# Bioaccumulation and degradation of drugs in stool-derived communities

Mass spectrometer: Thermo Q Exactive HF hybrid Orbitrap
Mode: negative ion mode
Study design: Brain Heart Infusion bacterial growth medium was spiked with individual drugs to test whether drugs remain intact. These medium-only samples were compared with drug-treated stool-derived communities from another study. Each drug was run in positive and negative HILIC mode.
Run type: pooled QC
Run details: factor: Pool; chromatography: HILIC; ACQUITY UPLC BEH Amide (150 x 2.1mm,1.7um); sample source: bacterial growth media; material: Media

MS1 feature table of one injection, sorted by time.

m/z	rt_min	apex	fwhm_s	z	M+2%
187.941	0.34	1.2e6	1	-	-
187.861	0.34	6.2e5	1	-	-
232.931	0.34	5.6e5	1	1	-
164.836	0.34	5.3e5	1	-	-
189.858	0.34	4.0e5	1	-	-
136.862	0.34	3.6e5	2	-	-
229.937	0.34	3.3e5	1	-	-
362.876	0.34	3.2e5	3	1	-
215.033	0.34	3.2e5	1	-	-
245.947	0.34	3.1e5	1	-	-
207.931	0.34	2.3e5	3	-	-
265.148	0.34	2.2e5	1	-	-
225.061	0.34	2.1e5	4	-	-
102.956	0.34	1.7e5	3	-	-
315.833	0.34	1.7e5	1	-	-
172.867	0.34	1.7e5	3	-	-
223.900	0.34	1.6e5	1	-	-
126.880	0.34	1.6e5	3	-	-
233.930	0.34	1.5e5	3	-	-
132.867	0.34	1.0e6	2	-	-
134.864	0.34	7.6e5	2	-	-
257.035	0.34	3.9e5	2	-	-
231.033	0.34	3.5e5	2	-	-
282.959	0.34	2.5e5	3	-	-
170.870	0.34	2.3e5	3	-	-
180.973	0.34	2.3e5	4	-	-
197.963	0.34	2.1e5	1	-	-
140.985	0.34	1.8e5	4	-	-
240.911	0.35	3.6e5	3	-	-
135.970	0.35	2.7e5	3	-	-
182.896	0.35	1.3e5	3	-	-
203.002	0.36	5.9e5	2	-	-
404.840	0.36	3.7e5	2	-	-
406.837	0.36	2.6e5	2	-	-
402.843	0.36	2.1e5	2	-	-
326.903	0.36	1.7e5	3	-	-
258.916	0.37	4.9e5	4	-	-
180.899	0.37	4.1e5	3	-	-
188.986	0.37	2.2e5	2	-	-
136.909	0.37	1.9e5	3	-	-
113.008	0.37	1.6e5	2	-	-
386.842	0.37	1.4e5	3	-	-
173.104	0.37	3.1e5	6	-	-
201.022	0.37	1.3e5	2	-	-
180.030	0.38	3.3e5	2	-	-
233.155	0.38	3.1e5	4	-	-
250.145	0.38	1.6e5	3	-	-
239.129	0.39	6.8e5	2	-	-
381.338	0.39	4.5e5	2	-	-
423.385	0.39	2.2e5	2	-	-
339.291	0.39	8.1e5	2	-	-
367.286	0.39	3.4e5	2	-	-
119.034	0.39	1.7e5	2	-	-
395.317	0.39	1.6e5	2	-	-
109.028	0.40	1.4e6	1	-	-
310.123	0.40	1.4e6	2	-	-
128.035	0.40	1.2e6	3	-	-
255.197	0.40	1.2e6	2	-	-
403.307	0.40	1.1e6	2	1	-
325.239	0.40	6.0e5	2	-	-
365.247	0.40	5.8e5	2	-	-
269.212	0.40	5.4e5	2	-	-
387.115	0.40	5.4e5	10	-	-
76.774	0.40	5.1e5	2	-	-
76.775	0.40	4.8e5	2	-	-
141.045	0.40	3.9e5	2	-	-
118.050	0.40	2.9e5	3	-	-
265.148	0.40	2.5e5	4	-	-
502.224	0.40	2.4e5	1	-	-
439.379	0.40	2.1e5	2	-	-
162.982	0.40	2.1e5	2	-	-
411.312	0.40	1.5e5	2	-	-
203.107	0.41	1.4e6	2	-	-
283.119	0.41	1.3e6	2	-	-
375.275	0.41	1.2e6	2	1	-
283.192	0.41	1.1e6	2	-	-
329.061	0.41	9.3e5	1	-	-
383.280	0.41	7.8e5	2	-	-
354.083	0.41	7.5e5	1	-	-
299.114	0.41	6.4e5	2	-	-
311.223	0.41	6.1e5	2	-	-
271.228	0.41	5.3e5	2	-	-
425.328	0.41	4.2e5	1	-	-
371.281	0.41	4.0e5	2	-	-
411.348	0.41	3.5e5	1	-	-
186.056	0.41	3.3e5	2	-	-
179.056	0.41	3.0e5	6	-	-
291.008	0.41	2.8e5	5	-	-
196.007	0.41	2.6e5	1	-	-
293.103	0.41	2.6e5	2	-	-
417.177	0.41	2.6e5	3	-	-
323.014	0.41	2.4e5	5	-	-
104.034	0.41	2.1e5	11	-	-
397.296	0.41	2.0e5	1	-	-
373.011	0.41	1.5e5	1	-	-
463.219	0.41	1.4e5	2	-	-
321.018	0.41	1.3e5	6	-	-
127.039	0.42	1.2e6	2	-	-
241.144	0.42	1.1e6	2	-	-
313.239	0.42	9.4e5	2	-	-
